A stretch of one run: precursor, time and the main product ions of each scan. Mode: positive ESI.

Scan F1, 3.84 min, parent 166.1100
	84.9598 [999]
	102.9703 [245]
	120.9809 [106]
	143.9970 [63]
	125.9863 [33]

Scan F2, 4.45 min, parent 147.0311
	124.0151 [999]
	123.9645 [983]
	104.0456 [184]
	64.9278 [180]
	142.0257 [146]
	122.0193 [106]
	147.0326 [75]
	97.1013 [69]
	69.0340 [68]
	77.0059 [60]
	105.9541 [45]
	61.0401 [44]
	55.0548 [43]
	83.0131 [40]
	60.0449 [34]
	88.9528 [34]
	84.9597 [33]
	67.0040 [24]
	66.9876 [22]

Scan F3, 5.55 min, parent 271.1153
	271.1150 [999]
	80.9481 [143]
	82.9451 [130]
	146.0088 [31]

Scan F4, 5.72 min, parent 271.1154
	271.1151 [999]
	230.1410 [114]
	242.1530 [80]
	65.9319 [51]

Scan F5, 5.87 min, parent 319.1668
	319.1670 [999]
	80.9481 [238]
	82.9451 [144]
	184.8892 [36]
	272.8555 [32]
	242.8484 [26]
	236.0540 [22]

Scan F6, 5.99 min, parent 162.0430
	139.0269 [999]
	162.0433 [935]
	121.0162 [926]
	117.9800 [253]
	132.9911 [107]
	115.9643 [94]
	116.9721 [88]
	58.0656 [74]
	157.9866 [70]
	121.0764 [66]
	119.9573 [66]
	97.9998 [64]
	122.0840 [62]
	122.0710 [61]
	121.9567 [59]
	140.8714 [53]
	114.9800 [52]
	89.0600 [49]
	114.9569 [48]
	85.9139 [40]
	67.0980 [38]

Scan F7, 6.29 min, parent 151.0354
	88.0044 [999]
	128.0195 [666]
	97.0097 [649]
	87.0043 [348]
	100.0245 [321]
	105.0034 [177]
	115.9643 [168]
	111.0204 [166]
	146.0301 [115]
	118.0351 [115]
	133.9749 [112]
	113.9639 [103]
	138.9802 [96]
	78.9991 [88]
	67.9353 [65]
	86.9930 [64]
	96.0095 [55]
	131.9744 [55]
	77.9989 [53]
	82.0142 [52]
	110.0086 [50]
	129.0206 [49]
	89.0599 [49]
	126.9724 [43]
	123.0139 [35]
	99.0138 [34]
	116.9723 [32]
	106.0146 [32]

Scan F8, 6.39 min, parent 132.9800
	89.0021 [999]
	98.0075 [647]
	98.0180 [559]
	74.9312 [378]
	89.0129 [321]
	86.0966 [254]
	122.0195 [214]
	117.9596 [199]
	90.0008 [161]
	90.9033 [135]
	56.9653 [116]
	88.0044 [109]
	72.9375 [103]
	99.0039 [88]
	97.0097 [83]
	113.9639 [70]
	77.0132 [52]
	88.0235 [50]
	90.9477 [50]
	92.9497 [45]
	84.9600 [45]
	92.9000 [44]
	90.0197 [43]
	101.0118 [40]
	118.9673 [39]
	100.0148 [37]
	107.0126 [32]
	107.0236 [30]

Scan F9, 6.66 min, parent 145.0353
	84.9599 [999]
	122.0194 [778]
	102.9704 [235]
	120.9810 [119]
	121.9663 [110]
	97.0078 [60]
	56.9654 [45]
	85.9633 [26]
	81.0146 [25]
	85.0398 [21]
	100.1122 [20]

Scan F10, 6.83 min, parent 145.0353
	84.9599 [999]
	122.0194 [665]
	102.9704 [239]
	120.9810 [98]
	121.9663 [64]
	97.0077 [53]
	56.9653 [34]
	100.1121 [22]
	99.0440 [21]
	85.9632 [21]

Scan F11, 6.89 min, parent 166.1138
	84.9599 [999]
	102.9703 [236]
	120.9809 [108]
	143.9970 [69]
	125.9863 [28]
	70.0654 [20]

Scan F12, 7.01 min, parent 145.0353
	84.9599 [999]
	122.0193 [823]
	102.9704 [237]
	120.9809 [111]
	121.9662 [68]
	97.0077 [60]
	85.0398 [36]
	56.9653 [33]
	100.1120 [29]
	85.9632 [24]
	81.0144 [21]

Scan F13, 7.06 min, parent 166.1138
	84.9599 [999]
	102.9703 [242]
	120.9809 [101]
	143.9970 [64]
	125.9864 [29]

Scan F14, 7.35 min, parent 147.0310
	124.0151 [999]
	123.9646 [473]
	88.9527 [166]
	69.0339 [160]
	122.0195 [158]
	104.0454 [121]
	142.0259 [103]
	97.1014 [98]
	97.0076 [96]
	123.0227 [82]
	103.0390 [46]
	85.0288 [45]
	64.9277 [45]
	83.0130 [41]
	55.0547 [41]
	77.0060 [40]
	62.9902 [36]
	84.9598 [35]
	86.9561 [31]
	87.0188 [31]
	83.0493 [31]
	106.9630 [25]
	65.9207 [23]
	147.0314 [21]

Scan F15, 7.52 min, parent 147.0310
	124.0151 [999]
	123.9645 [610]
	122.0195 [135]
	142.0253 [120]
	69.0339 [118]
	104.0458 [111]
	88.9529 [110]
	97.0077 [108]
	84.9601 [96]
	64.9276 [84]
	123.0228 [54]
	83.0129 [49]
	55.0548 [48]
	85.0284 [46]
	60.0450 [39]
	103.0392 [37]
	97.1014 [34]
	77.0059 [32]
	147.0309 [29]
	73.0288 [29]
	82.9049 [25]
	92.0182 [24]
	61.0402 [22]

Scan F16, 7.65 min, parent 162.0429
	139.9824 [999]
	116.9662 [427]
	84.9599 [376]
	121.0165 [219]
	162.0427 [204]
	139.0271 [178]
	140.0300 [150]
	80.9453 [122]
	138.9862 [120]
	102.9702 [60]
	69.0703 [55]
	58.0656 [48]
	143.9971 [38]
	120.9807 [38]
	78.9239 [37]
	80.9211 [32]
	115.9707 [31]
	91.1089 [27]
	134.0130 [27]
	78.0755 [26]
	75.0618 [22]
	67.0625 [21]

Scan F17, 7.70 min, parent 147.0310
	124.0152 [999]
	123.9646 [855]
	122.0195 [207]
	142.0258 [150]
	104.0455 [140]
	69.0339 [140]
	88.9529 [106]
	64.9278 [99]
	83.0130 [59]
	84.9601 [47]
	55.0548 [47]
	97.0077 [45]
	103.0391 [44]
	77.0058 [39]
	92.0184 [36]
	105.9538 [33]
	83.0496 [31]
	147.0317 [28]
	84.0812 [28]
	78.9665 [28]
	64.9175 [23]

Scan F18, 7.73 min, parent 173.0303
	149.9406 [999]
	150.0144 [521]
	90.9034 [349]
	131.9300 [330]
	122.0194 [308]
	132.0038 [102]
	148.9773 [96]
	99.0032 [51]
	130.9666 [51]
	167.9511 [51]
	132.8899 [36]
	150.9004 [31]
	125.9612 [27]
	108.9142 [26]
	150.9418 [24]
	130.0612 [22]
	100.1121 [21]

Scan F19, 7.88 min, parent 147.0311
	124.0151 [999]
	123.9645 [866]
	64.9278 [168]
	104.0456 [126]
	142.0259 [87]
	105.9539 [52]
	122.0194 [51]
	69.0338 [49]
	77.0060 [49]
	88.9527 [43]
	97.1014 [39]
	83.0131 [35]
	55.0548 [34]
	61.0401 [29]
	87.0189 [28]
	86.9559 [28]
	84.9598 [27]
	97.0077 [27]
	85.0285 [26]
	91.0540 [21]
	60.0451 [20]
	112.9139 [20]

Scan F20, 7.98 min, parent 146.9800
	123.9645 [999]
	124.0151 [930]
	64.9277 [147]
	104.0454 [145]
	142.0255 [118]
	69.0338 [95]
	105.9538 [86]
	77.0058 [78]
	122.0196 [47]
	97.1012 [41]
	103.0394 [41]
	97.0077 [34]
	87.0190 [32]
	61.0402 [31]
	83.0129 [28]
	84.9599 [25]
	85.0285 [25]
	83.0493 [25]
	88.9528 [23]
	123.0230 [23]
	60.0449 [21]
	91.0540 [21]

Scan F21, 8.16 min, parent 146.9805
	123.9646 [999]
	124.0151 [601]
	64.9277 [139]
	104.0456 [138]
	97.1017 [60]
	105.9544 [57]
	69.0338 [41]
	142.0261 [40]
	103.0393 [36]
	83.0130 [36]
	146.9805 [35]
	61.0399 [26]
	77.0060 [25]
	87.0191 [24]
	55.0549 [23]
	60.0450 [21]

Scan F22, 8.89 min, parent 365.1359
	80.9481 [999]
	365.1381 [490]
	82.9452 [109]
	138.9071 [73]
	140.9041 [53]
	150.9606 [49]

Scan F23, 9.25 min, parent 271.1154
	271.1158 [999]
	80.9481 [371]
	82.9451 [287]
	230.1417 [64]
	261.8407 [45]
	198.9417 [42]
	60.0452 [35]

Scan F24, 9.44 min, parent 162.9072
	121.0163 [999]
	139.0268 [925]
	122.0717 [200]
	113.9643 [98]
	121.0767 [56]
	123.0798 [49]
	105.0340 [44]
	140.0821 [42]
	122.0004 [42]
	135.0920 [40]
	98.0008 [31]
	131.9747 [29]
	136.0885 [27]
	146.0963 [26]
	123.8942 [24]
	55.0550 [22]

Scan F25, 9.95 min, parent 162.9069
	121.0161 [999]
	139.0270 [817]
	113.9636 [451]
	117.9795 [433]
	122.0712 [400]
	132.9903 [389]
	131.9743 [335]
	116.9720 [179]
	134.9860 [174]
	121.9565 [171]
	114.9799 [167]
	110.0048 [139]
	105.0335 [137]
	140.0820 [136]
	123.0799 [123]
	72.9373 [114]
	159.9814 [93]
	157.9865 [85]
	55.0733 [84]
	99.9569 [74]
	58.9460 [68]
	65.0673 [64]
	63.8882 [64]
	55.0546 [63]

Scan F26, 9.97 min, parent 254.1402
	254.1399 [999]
	80.9481 [360]
	82.9452 [166]
	87.0439 [47]
	172.0875 [42]
	89.9634 [32]

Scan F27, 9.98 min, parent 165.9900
	124.0871 [999]
	84.9599 [798]
	102.9703 [192]
	115.9642 [115]
	125.0823 [100]
	120.9811 [92]
	142.9670 [84]
	125.0711 [79]
	148.0869 [77]
	83.0606 [69]
	143.9969 [55]
	149.0713 [54]
	116.9720 [42]
	107.0604 [37]
	133.9749 [37]
	125.9863 [31]
	84.0447 [28]
	123.0918 [22]
	125.0906 [21]
	59.0609 [20]

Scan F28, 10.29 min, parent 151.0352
	88.0044 [999]
	128.0193 [692]
	97.0096 [597]
	100.0244 [372]
	87.0042 [339]
	115.9641 [203]
	105.0034 [197]
	111.0203 [182]
	118.0351 [120]
	146.0299 [117]
	133.9749 [112]
	113.9638 [112]
	138.9803 [101]
	78.9990 [76]
	86.9929 [68]
	131.9742 [65]
	110.0088 [62]
	67.9352 [50]
	129.0208 [50]
	82.0140 [49]
	77.9989 [43]
	126.9721 [43]
	96.0093 [42]
	89.0598 [39]
	68.9824 [39]
	123.0140 [35]
	99.0140 [33]
	106.0150 [27]

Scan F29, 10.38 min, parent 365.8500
	240.9103 [999]
	232.9280 [605]
	222.8995 [495]
	250.9387 [293]
	360.8407 [274]
	342.8292 [249]
	84.9600 [243]
	214.9167 [101]
	212.9153 [98]
	194.9051 [95]
	258.9220 [88]
	305.0678 [88]
	204.8891 [70]
	123.1491 [65]
	210.8709 [60]
	206.0857 [58]
	95.9994 [53]
	59.0142 [52]
	50.0043 [45]

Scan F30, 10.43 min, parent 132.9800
	89.0021 [999]
	98.0075 [593]
	98.0181 [572]
	74.9312 [527]
	122.0194 [344]
	86.0966 [341]
	89.0129 [338]
	117.9598 [205]
	90.0009 [168]
	90.9034 [160]
	99.0028 [151]
	56.9654 [142]
	72.9375 [109]
	113.9641 [97]
	88.0044 [91]
	84.9599 [77]
	97.0089 [71]
	92.9000 [70]
	90.9477 [68]
	88.0231 [67]
	101.0114 [64]
	77.0132 [57]
	107.0234 [51]
	92.9497 [48]
	90.0195 [48]
	112.0180 [47]
	107.0126 [41]
	79.9968 [40]

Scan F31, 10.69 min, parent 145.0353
	84.9599 [999]
	122.0194 [784]
	102.9704 [253]
	121.9663 [149]
	120.9810 [113]
	97.0077 [60]
	56.9653 [41]
	85.9633 [24]
	62.9295 [24]
	100.1122 [20]

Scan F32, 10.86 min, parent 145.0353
	84.9599 [999]
	122.0194 [547]
	102.9703 [244]
	120.9809 [105]
	121.9662 [69]
	56.9653 [40]
	97.0078 [35]
	85.9632 [21]

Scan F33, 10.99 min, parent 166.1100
	84.9599 [999]
	102.9703 [241]
	120.9809 [106]
	143.9970 [68]
	125.9864 [34]

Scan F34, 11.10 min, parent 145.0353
	84.9599 [999]
	122.0194 [545]
	102.9703 [249]
	120.9809 [109]
	121.9663 [42]
	97.0077 [38]
	56.9653 [37]
	99.0442 [26]
	85.9633 [23]

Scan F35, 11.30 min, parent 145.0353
	84.9599 [999]
	122.0194 [544]
	102.9703 [239]
	120.9809 [114]
	97.0077 [49]
	121.9664 [42]
	56.9653 [35]
	85.9633 [28]
	99.0442 [22]

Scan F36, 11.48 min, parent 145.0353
	84.9599 [999]
	122.0194 [607]
	102.9703 [230]
	120.9809 [104]
	97.0078 [50]
	56.9653 [36]
	121.9662 [32]
	85.9633 [25]
	99.0442 [23]

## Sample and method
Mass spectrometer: Q Exactive
Study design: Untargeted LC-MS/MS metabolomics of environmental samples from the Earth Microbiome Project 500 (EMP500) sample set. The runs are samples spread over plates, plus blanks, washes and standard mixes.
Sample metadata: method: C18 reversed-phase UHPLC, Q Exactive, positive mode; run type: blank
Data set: EMP 500 Metabolomics
Tags: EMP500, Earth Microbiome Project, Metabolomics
